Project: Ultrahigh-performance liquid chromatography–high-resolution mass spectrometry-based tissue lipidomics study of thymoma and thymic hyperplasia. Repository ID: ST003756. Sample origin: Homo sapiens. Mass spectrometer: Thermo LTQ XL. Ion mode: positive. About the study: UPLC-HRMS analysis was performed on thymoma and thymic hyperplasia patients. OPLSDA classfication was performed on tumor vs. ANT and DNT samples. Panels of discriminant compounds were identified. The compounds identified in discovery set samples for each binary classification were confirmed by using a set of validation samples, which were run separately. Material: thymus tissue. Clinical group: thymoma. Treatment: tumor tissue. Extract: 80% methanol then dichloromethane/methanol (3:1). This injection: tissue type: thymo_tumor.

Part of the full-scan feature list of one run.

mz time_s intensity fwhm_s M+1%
203.674 857 1.5e4 12 -
732.590 857 1.4e4 13 39
813.436 857 1.4e4 9 91
813.392 857 1.2e4 8 130
786.599 858 2.3e4 36 40
814.805 858 1.8e4 9 -
813.462 858 1.7e4 9 154
283.741 858 1.7e4 37 -
813.567 859 2.9e4 10 64
814.771 859 2.3e4 8 42
814.815 859 1.4e4 11 -
813.607 860 5.7e4 10 25
549.570 860 5.4e4 11 30
814.608 860 2.8e4 9 -
813.532 860 2.6e4 11 44
814.595 860 1.7e4 5 -
818.668 860 1.5e4 7 -
558.559 860 1.4e4 15 39
814.848 860 1.3e4 8 47
813.632 861 5.8e4 11 -
583.612 861 2.0e4 7 -
594.581 862 1.3e5 7 31
478.497 862 1.1e5 7 24
813.651 862 9.5e4 5 50
813.732 862 8.0e4 11 55
495.523 862 1.9e4 8 33
629.600 862 1.5e4 4 58
788.624 862 1.4e4 7 -
595.612 862 1.1e5 15 32
826.673 862 8.4e4 7 52
866.659 862 3.1e4 9 59
646.641 862 1.9e4 8 -
946.714 862 1.3e4 9 65
918.691 863 2.9e4 8 42
639.638 863 1.5e4 8 46
628.550 863 1.3e4 17 -
628.600 864 7.8e4 6 34
791.560 864 2.0e4 40 -
652.622 865 1.5e4 5 38
830.659 865 1.4e4 10 61
787.645 865 1.4e4 10 -
647.635 865 1.4e4 10 -
665.652 866 7.6e4 9 29
678.601 866 3.7e4 6 47
1150.116 866 2.9e4 7 114
196.846 866 2.3e4 6 -
717.619 866 1.9e4 22 -
686.517 866 1.6e4 6 -
669.540 867 4.8e4 6 51
1168.090 867 3.2e4 6 77
878.696 867 2.7e4 10 59
706.631 867 2.6e4 9 58
685.514 867 2.1e4 7 -
912.703 867 2.0e4 7 -
1152.063 867 1.5e4 6 36
273.493 867 1.5e4 12 -
717.521 867 1.4e4 8 -
1008.018 868 1.2e5 6 57
664.566 868 3.5e4 6 -
664.614 868 3.1e4 6 50
924.740 868 2.9e4 7 69
672.590 868 2.3e4 10 50
896.709 868 2.1e4 6 74
564.570 868 1.4e4 14 27
1151.063 868 1.3e4 7 -
868.676 869 1.2e5 10 45
1034.032 869 6.6e4 10 81
813.656 869 2.3e4 3 -
940.734 869 2.3e4 7 63
196.843 869 1.9e4 11 -
692.646 869 1.5e4 7 -
856.675 869 1.3e4 13 55
626.569 870 3.2e4 9 33
704.579 870 1.9e4 7 53
700.621 870 1.2e4 9 61
1173.191 870 1.2e4 19 -
732.611 871 2.4e4 8 55
648.591 871 2.1e4 9 46
672.626 871 2.0e4 11 51
660.638 871 1.9e4 27 43
682.596 872 3.2e4 13 52
850.628 872 3.0e4 9 51
698.252 872 2.2e4 19 -
654.565 872 2.2e4 13 40
1122.769 872 2.0e4 9 71
699.252 872 1.9e4 7 42
544.455 872 1.7e4 22 -
792.671 872 1.6e4 4 -
654.601 872 1.5e4 9 45
550.564 872 1.3e4 7 35
1061.051 872 1.3e4 14 -
504.485 872 1.2e4 11 -
902.695 873 2.3e4 8 60
680.580 874 6.6e4 7 43
855.736 874 3.8e4 6 52
832.660 874 1.9e4 6 41
676.621 874 1.4e4 8 56
792.667 875 1.7e4 13 57
522.595 875 1.6e4 24 41
824.614 876 9.9e4 6 39
777.778 876 5.3e4 9 49
292.299 876 4.4e4 9 15
734.627 876 3.4e4 7 44
646.575 876 3.0e4 8 55
803.793 876 2.0e4 13 45
551.549 876 2.0e4 8 47
1060.048 876 1.7e4 12 -
706.595 876 1.7e4 8 52
577.565 876 1.3e4 8 39
573.570 876 1.3e4 12 -
661.659 876 1.2e5 13 36
506.527 876 6.7e4 6 26
583.612 876 3.3e4 7 30
663.675 876 1.3e4 20 62
784.665 877 6.3e4 6 41
716.617 877 4.7e4 8 -
572.486 877 1.4e4 27 35
744.648 878 2.2e4 11 54
1036.049 878 2.0e4 12 70
115.122 879 4.8e4 119 -
894.692 879 3.8e4 13 60
876.681 879 2.9e4 8 55
826.628 879 2.7e4 10 59
794.684 879 2.2e4 12 68
695.556 879 1.8e4 7 42
766.653 879 1.4e4 15 54
196.844 879 1.3e4 19 -
558.559 880 4.8e4 11 24
1062.064 880 2.1e4 10 79
872.634 880 1.5e4 15 55
111.091 881 5.0e4 116 -
1064.080 881 2.0e4 7 63
550.626 881 1.3e4 37 -
666.637 882 2.7e4 7 41
1098.770 882 2.4e4 10 81
860.268 882 2.2e4 6 71
820.699 882 1.6e4 11 59
836.231 882 1.4e4 6 34
679.669 883 8.2e4 7 33
648.627 883 5.8e4 8 31
846.619 884 5.0e4 14 40
577.601 884 3.9e4 9 28
674.606 884 3.6e4 8 40
702.637 884 2.4e4 7 44
803.671 886 4.4e4 9 19
709.512 886 2.3e4 35 -
139.122 886 2.3e4 34 -
626.606 886 2.1e4 9 50
660.627 886 2.1e4 7 47
648.591 886 2.0e4 9 57
608.596 886 1.8e4 6 35
676.623 886 1.6e4 6 38
664.622 887 9.6e4 7 28
1148.786 887 1.8e4 7 54
718.595 887 1.2e4 12 -
828.683 888 8.5e4 11 50
744.647 888 2.1e4 8 58
1074.770 889 6.0e4 9 63
716.617 889 5.9e4 8 44
598.575 889 5.6e4 12 35
643.605 889 5.3e4 8 20
904.712 889 3.4e4 9 62
852.682 890 7.6e4 8 47
834.635 890 5.8e4 7 52
535.554 890 1.9e4 9 28
619.525 890 1.5e4 9 42
706.595 890 1.4e4 6 -
254.284 891 3.3e4 8 -
645.541 892 7.1e4 7 36
680.478 892 3.4e4 15 35
826.629 892 2.7e4 6 38
661.514 892 2.2e4 7 27
693.522 892 2.2e4 9 41
605.542 892 1.4e4 7 52
758.602 893 1.7e4 9 51
854.698 894 1.2e5 8 39
1124.786 894 5.4e4 9 74
808.618 894 1.5e4 7 43
692.617 896 1.2e5 7 39
708.509 896 5.5e4 32 -
580.601 896 4.2e4 6 27
720.647 896 3.9e4 7 38
1051.772 896 1.4e4 8 26
1050.769 896 1.3e4 7 -
651.674 897 8.3e4 5 31
684.611 898 3.8e4 20 40
798.679 898 1.6e4 7 -
744.667 899 1.5e4 6 53
870.692 900 1.2e5 7 50
920.707 900 4.2e4 8 56
623.643 901 4.6e4 19 36
670.608 902 8.8e4 8 39
718.590 902 3.4e4 7 35
721.715 902 3.1e4 7 59
649.606 902 2.8e4 6 34
534.558 902 1.3e4 6 53
560.575 903 9.5e4 7 29
880.712 903 2.8e4 9 64
894.691 903 2.8e4 7 58
196.846 903 2.1e4 11 -
